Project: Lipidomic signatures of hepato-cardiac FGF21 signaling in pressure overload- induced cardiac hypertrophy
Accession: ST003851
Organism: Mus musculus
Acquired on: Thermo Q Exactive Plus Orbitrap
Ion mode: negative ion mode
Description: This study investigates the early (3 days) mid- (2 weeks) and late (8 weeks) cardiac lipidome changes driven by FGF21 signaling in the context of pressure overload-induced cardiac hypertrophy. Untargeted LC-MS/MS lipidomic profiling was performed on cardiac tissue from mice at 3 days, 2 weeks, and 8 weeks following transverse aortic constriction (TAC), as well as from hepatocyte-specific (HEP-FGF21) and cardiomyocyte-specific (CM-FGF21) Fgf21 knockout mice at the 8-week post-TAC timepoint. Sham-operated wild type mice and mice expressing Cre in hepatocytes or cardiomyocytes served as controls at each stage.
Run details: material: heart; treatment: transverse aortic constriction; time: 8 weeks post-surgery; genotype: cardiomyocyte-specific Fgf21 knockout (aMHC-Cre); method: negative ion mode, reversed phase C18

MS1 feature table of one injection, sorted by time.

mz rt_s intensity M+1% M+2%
469.0294 454 6.4e4 - -
257.0050 454 6.1e4 - -
192.9884 455 7.9e4 - -
183.9162 455 7.4e4 - -
212.9973 455 6.4e4 - -
227.9066 455 6.1e4 - -
293.1792 455 6.0e4 - -
162.9976 455 6.0e4 - -
212.9101 457 8.1e4 - -
766.5399 457 3.1e5 62 -
801.5490 457 1.3e5 - -
156.0654 457 6.7e4 - -
176.0706 457 6.1e4 - -
779.5643 458 1.9e5 - -
342.8557 458 9.5e4 - -
499.0405 458 6.5e4 - -
547.0583 458 6.4e4 - -
763.6044 459 9.8e4 - -
161.8882 459 7.6e4 - -
368.9997 459 7.3e4 - -
742.6328 459 7.0e4 - -
757.5030 459 6.9e4 64 -
601.0304 459 6.4e4 - -
218.1293 459 6.3e4 - -
672.4985 459 9.2e4 - -
369.0362 459 6.8e4 - -
397.0310 459 6.7e4 - -
519.0268 459 6.6e4 - -
305.0231 459 6.5e4 - -
315.0077 459 6.4e4 - -
341.8578 459 6.0e4 - -
800.5460 460 3.0e5 - -
913.5816 460 1.9e5 56 -
204.9885 460 9.6e4 - -
283.0011 460 7.5e4 - -
230.9881 460 7.3e4 - -
262.9950 460 7.2e4 - -
182.9864 460 6.7e4 - -
253.1193 460 6.4e4 - -
565.0488 460 6.4e4 - -
207.0042 460 6.1e4 - -
531.0268 460 6.1e4 - -
1027.5230 461 2.9e5 66 -
291.0074 461 7.3e4 - -
206.9416 462 2.6e5 - -
200.9391 462 2.5e5 - -
842.5919 462 1.4e5 - -
202.9388 462 4.0e5 - -
198.9409 462 3.9e5 - -
161.8928 462 3.9e5 - -
799.5494 462 3.4e5 - -
220.8768 462 2.7e5 - -
864.6126 462 1.2e5 65 -
233.9302 462 8.9e4 - -
230.9311 462 8.3e4 - -
258.0074 462 7.3e4 - -
184.8887 463 4.0e5 - -
159.8836 463 3.5e5 - -
992.5693 463 3.2e5 - -
186.8870 463 2.9e5 - -
203.9401 463 2.4e5 - -
180.9722 463 1.3e5 - -
172.8886 463 9.7e4 - -
177.8878 463 8.9e4 - -
289.0115 463 8.2e4 - -
220.9837 463 6.5e4 - -
501.0363 463 6.4e4 - -
820.5749 464 2.4e5 - -
157.8840 464 1.9e5 - -
221.8781 464 1.7e5 - -
887.5657 464 1.6e5 70 -
871.4449 465 2.3e5 61 -
283.2642 465 1.1e5 - -
489.0376 465 6.2e4 - -
818.5484 466 2.0e5 - -
870.4460 466 1.7e5 - -
323.0135 466 1.4e5 - -
327.2329 466 9.3e4 - -
477.0173 466 8.3e4 - -
547.0212 466 7.5e4 - -
174.0759 466 6.6e4 - -
529.0306 466 6.6e4 - -
868.5644 466 4.0e5 69 57
789.5856 466 3.3e5 42 -
946.5804 466 2.0e5 46 -
234.9290 466 1.3e5 - -
176.8865 466 9.7e4 - -
232.9294 466 9.5e4 - -
433.0117 466 9.1e4 - -
583.0398 466 7.2e4 - -
235.1084 466 6.9e4 - -
898.3951 467 2.7e5 85 106
993.5735 467 2.4e5 33 -
894.3938 467 1.8e5 - -
216.8788 467 1.8e5 - -
178.8872 467 1.5e5 - -
862.5615 467 1.4e5 - -
218.8772 467 1.1e5 - -
896.3940 467 1.1e5 - -
447.0277 467 9.0e4 - -
175.8876 467 8.8e4 - -
838.4329 468 3.0e5 53 -
897.3929 468 2.0e5 - -
246.9997 468 1.1e5 - -
715.5642 468 9.1e4 - -
715.5770 468 8.0e4 - -
349.0132 468 7.5e4 - -
511.0398 468 7.4e4 - -
180.8893 468 7.3e4 - -
563.0155 468 7.2e4 - -
475.0216 468 6.3e4 - -
243.0772 469 1.3e5 - -
241.0101 469 9.3e4 - -
465.0179 469 8.0e4 - -
229.0089 469 7.7e4 - -
331.0228 469 6.7e4 - -
1026.5234 470 1.7e5 - -
273.0167 470 1.1e5 - -
651.0281 470 7.9e4 - -
172.8885 471 8.2e4 - -
176.8580 471 7.0e4 - -
1029.5255 471 8.1e4 - -
495.0285 471 7.1e4 - -
262.9950 471 6.8e4 - -
224.9952 471 6.1e4 - -
269.0018 471 5.9e4 - -
920.4117 472 1.8e5 49 61
250.9947 472 9.4e4 - -
593.0437 472 7.3e4 - -
321.0179 472 6.2e4 - -
926.4105 473 3.0e5 50 52
924.4106 473 2.6e5 81 -
923.4114 473 2.4e5 - -
180.8584 473 1.5e5 - -
852.4504 473 1.0e5 - -
177.8588 473 9.7e4 - -
193.9257 473 8.9e4 - -
419.0329 473 8.1e4 - -
178.8577 473 8.1e4 - -
483.0454 473 8.0e4 - -
609.0385 473 7.4e4 - -
228.9924 473 6.5e4 - -
274.9957 473 6.2e4 - -
864.4503 473 2.5e5 62 -
255.2329 473 1.1e5 - -
162.9977 473 7.3e4 - -
597.0554 473 6.0e4 - -
723.0484 473 6.0e4 - -
718.5405 474 2.5e5 - -
898.4610 474 1.6e5 35 -
1482.0910 474 1.5e5 97 53
782.5731 474 1.2e5 - -
896.4599 474 1.1e5 - -
152.9956 474 7.1e4 - -
356.9993 474 6.7e4 - -
353.0246 474 6.7e4 - -
547.0579 475 6.0e4 - -
836.5813 476 1.8e5 - -
926.4924 476 1.0e5 - -
401.0059 476 7.2e4 - -
697.0500 476 7.1e4 - -
719.5434 477 1.3e5 - -
832.7524 477 9.5e4 - -
893.5408 477 9.5e4 - -
846.5482 478 8.2e4 - -
307.0023 478 7.7e4 - -
469.0295 478 7.2e4 - -
159.9775 478 7.1e4 - -
369.0362 478 6.8e4 - -
601.0307 478 6.5e4 - -
833.7590 478 3.3e5 - -
219.8779 478 2.1e5 - -
927.4909 478 1.5e5 72 -
186.9977 478 8.5e4 - -
268.9856 478 7.4e4 - -
897.4584 479 2.7e5 - -
814.5979 479 2.6e5 53 -
795.5515 479 1.8e5 41 -
892.5387 479 1.5e5 - -
768.5321 479 1.0e5 - -
221.1289 479 1.0e5 - -
351.0090 479 1.0e5 - -
763.6043 479 9.9e4 - -
850.5979 479 9.6e4 45 -
839.6192 479 8.8e4 - -
474.2863 479 8.0e4 - -
161.8882 479 7.5e4 - -
742.6324 479 6.9e4 76 -
235.9305 479 6.8e4 - -
487.0206 479 6.7e4 - -
238.9319 479 6.7e4 - -
172.8886 479 6.5e4 - -
222.9994 479 6.0e4 - -
860.5914 480 1.7e5 44 -
844.5965 480 9.7e4 - -
226.9942 480 7.8e4 - -
397.0308 480 7.4e4 - -
251.1400 480 6.3e4 - -
206.9719 480 8.0e4 - -
342.8554 481 9.3e4 - -
162.8872 481 8.7e4 - -
519.0269 481 7.4e4 - -
212.9972 481 7.0e4 - -
230.9881 481 6.8e4 - -
859.5882 482 2.7e5 - -
325.1806 482 8.9e4 - -
635.0538 482 6.3e4 - -
164.8879 483 1.1e5 - -
209.0035 483 7.5e4 - -
341.8577 483 6.8e4 - -
368.9998 483 6.2e4 - -
308.9979 483 6.0e4 - -
279.0062 483 6.0e4 - -
164.8942 484 3.4e5 - -
792.5467 484 3.3e5 15 -
851.5643 484 8.8e4 - -
180.9883 484 8.0e4 - -
437.0232 485 8.7e4 - -
923.4744 485 8.1e4 - -
353.0246 485 6.5e4 - -
319.0024 485 6.0e4 - -
154.9729 486 9.1e4 - -
451.0392 486 6.5e4 - -
222.8776 487 2.8e5 - -
158.8848 487 2.8e5 - -
952.5076 487 1.7e5 - -
872.5645 487 1.4e5 - -
387.0269 487 1.0e5 - -
259.0009 487 1.0e5 - -
291.0074 487 1.0e5 - -
365.0246 487 8.4e4 - -
533.0424 487 8.4e4 - -
188.9970 487 7.5e4 - -
301.0118 487 6.9e4 - -
315.0076 487 6.5e4 - -
483.0087 487 6.4e4 - -
874.4698 487 6.4e4 - -
796.5453 487 6.1e4 - -
340.8599 487 6.0e4 - -
455.0144 487 6.0e4 - -
257.0049 487 5.9e4 - -
794.5488 487 2.1e5 - -
863.5661 487 1.4e5 57 -
405.0172 487 1.1e5 - -
337.0297 487 9.0e4 - -
762.5091 487 8.6e4 - -
385.0113 487 6.6e4 - -
569.0240 487 6.6e4 - -
838.5608 488 3.7e5 56 21
822.5697 488 1.3e5 42 -
847.4423 488 1.3e5 - -
355.0202 488 1.1e5 - -
197.0022 488 9.1e4 - -
332.9982 488 8.3e4 - -
267.0062 488 8.1e4 - -
740.5243 488 7.9e4 - -
339.0084 488 7.8e4 - -
212.9970 488 7.0e4 - -
866.5925 488 6.6e4 - -
177.8878 489 6.2e4 - -
1458.0908 490 1.3e5 111 40
163.8884 490 6.1e4 - -
158.8918 490 3.4e5 - -
189.8879 490 2.7e5 - -
850.5613 490 1.5e5 - -
842.5925 490 1.2e5 - -
798.4403 490 1.2e5 48 -
497.0247 490 8.7e4 - -
824.5815 490 8.7e4 - -
633.0371 490 6.2e4 - -
236.9299 491 1.5e5 - -
741.5932 491 7.8e4 - -
814.4334 491 7.6e4 - -
198.9409 492 3.5e5 - -
953.5064 492 3.1e5 57 -
821.5666 492 2.8e5 - -
918.5544 492 2.7e5 71 24
163.8864 492 2.0e5 - -
828.6324 492 8.9e4 - -
873.5680 492 8.3e4 - -
825.5854 493 6.9e4 - -
356.9993 493 6.3e4 - -
818.5709 494 2.9e5 72 -
909.4589 494 1.1e5 - -
373.0111 494 9.6e4 - -
281.2487 494 8.4e4 - -
284.9969 494 6.1e4 - -
862.5611 494 9.4e4 - -
202.9928 494 7.1e4 - -
235.1084 494 6.9e4 - -
565.0488 494 6.7e4 - -
219.0044 494 6.6e4 - -
261.0155 494 6.3e4 - -
840.6223 494 6.3e4 - -
601.0311 494 6.0e4 - -
161.8928 495 3.1e5 - -
305.0229 495 7.0e4 - -
161.8843 495 3.5e5 - -
827.6288 495 1.7e5 - -
843.5937 495 1.4e5 - -
861.4572 495 1.3e5 38 -
341.0042 495 9.4e4 - -
279.1715 495 8.2e4 - -
877.4521 495 8.2e4 - -
876.4498 495 7.8e4 - -
910.4612 495 7.7e4 - -
207.0042 495 6.3e4 - -
861.5932 495 6.2e4 - -
281.0055 495 6.1e4 - -
389.0055 495 6.1e4 - -
429.0370 495 6.0e4 - -
599.5011 496 3.3e5 40 -
572.4821 496 6.0e4 - -
415.0215 497 8.1e4 - -
714.3861 497 6.6e4 - -
860.4547 498 2.3e5 - -
696.4886 498 1.2e5 48 -
399.0102 498 8.0e4 - -
339.0083 498 6.6e4 - -
265.0105 498 6.3e4 - -
581.0436 498 6.1e4 - -
178.8575 498 1.0e5 - -
936.4107 498 9.3e4 66 98
234.9995 498 7.0e4 - -
253.1193 498 6.4e4 - -
838.5970 499 7.3e4 - -
413.0258 499 7.2e4 - -
220.9837 499 6.3e4 - -
173.0807 499 6.2e4 - -
808.5502 500 2.3e5 55 -
363.0291 500 7.4e4 - -
940.4123 500 6.0e4 - -
786.5462 501 1.0e5 - -
209.8489 501 9.9e4 - -
214.8455 501 8.1e4 - -
922.5798 501 7.6e4 - -
368.9995 501 6.9e4 - -
577.0317 501 6.7e4 - -
297.2437 501 6.0e4 - -
766.5400 502 4.0e5 - -
871.5827 502 2.2e5 54 -
968.5697 502 2.1e5 49 -
182.8604 502 1.1e5 - -
1002.5229 502 1.1e5 - -
551.0329 502 1.0e5 - -
150.8881 502 7.9e4 - -
525.0194 502 6.6e4 - -
601.0512 502 6.4e4 - -
615.0458 502 6.1e4 - -
1003.5218 503 1.9e5 - -
844.5644 503 1.6e5 - -
179.8586 503 1.3e5 - -
214.9929 503 9.9e4 - -
527.0343 503 8.9e4 - -
300.9916 503 7.8e4 - -
231.9311 503 6.6e4 - -
281.0247 503 6.2e4 - -
597.0184 503 5.9e4 - -
212.9971 503 9.0e4 - -
557.0252 503 7.7e4 - -
202.9962 503 7.6e4 - -
824.4547 504 1.7e5 - -
501.0362 504 8.7e4 - -
178.9939 504 5.9e4 - -
913.5824 504 2.2e5 - -
182.8553 504 1.0e5 - -
187.0965 504 8.2e4 - -
641.0453 504 7.9e4 - -
178.8574 505 2.4e5 - -
371.0152 505 1.0e5 - -
726.6440 505 9.6e4 - -
938.4710 506 2.5e5 - -
889.4746 506 2.3e5 - -
804.5551 506 1.8e5 - -
834.5661 506 1.8e5 - -
285.0003 506 1.1e5 - -
235.0028 506 8.4e4 - -
922.4559 506 7.9e4 - -
513.0190 506 7.3e4 - -
858.5279 507 1.9e5 - -
773.5330 507 1.2e5 - -
767.5432 508 2.0e5 - -
789.8111 508 1.6e5 - -
941.4721 508 1.1e5 - -
327.2331 509 1.9e5 - -
791.2711 509 1.5e5 - -
972.4286 509 1.4e5 - -
267.0092 509 1.1e5 - -
245.0041 509 8.0e4 - -
495.0286 509 9.3e4 - -
200.9971 509 9.0e4 - -
463.0225 510 1.1e5 - -
363.0293 510 9.0e4 - -
200.8579 511 2.9e5 - -
283.2642 511 1.5e5 - -
176.8580 511 1.2e5 - -
211.8492 511 9.2e4 - -
183.0063 511 9.2e4 - -
846.5504 511 2.2e5 50 -
435.0271 511 8.2e4 - -
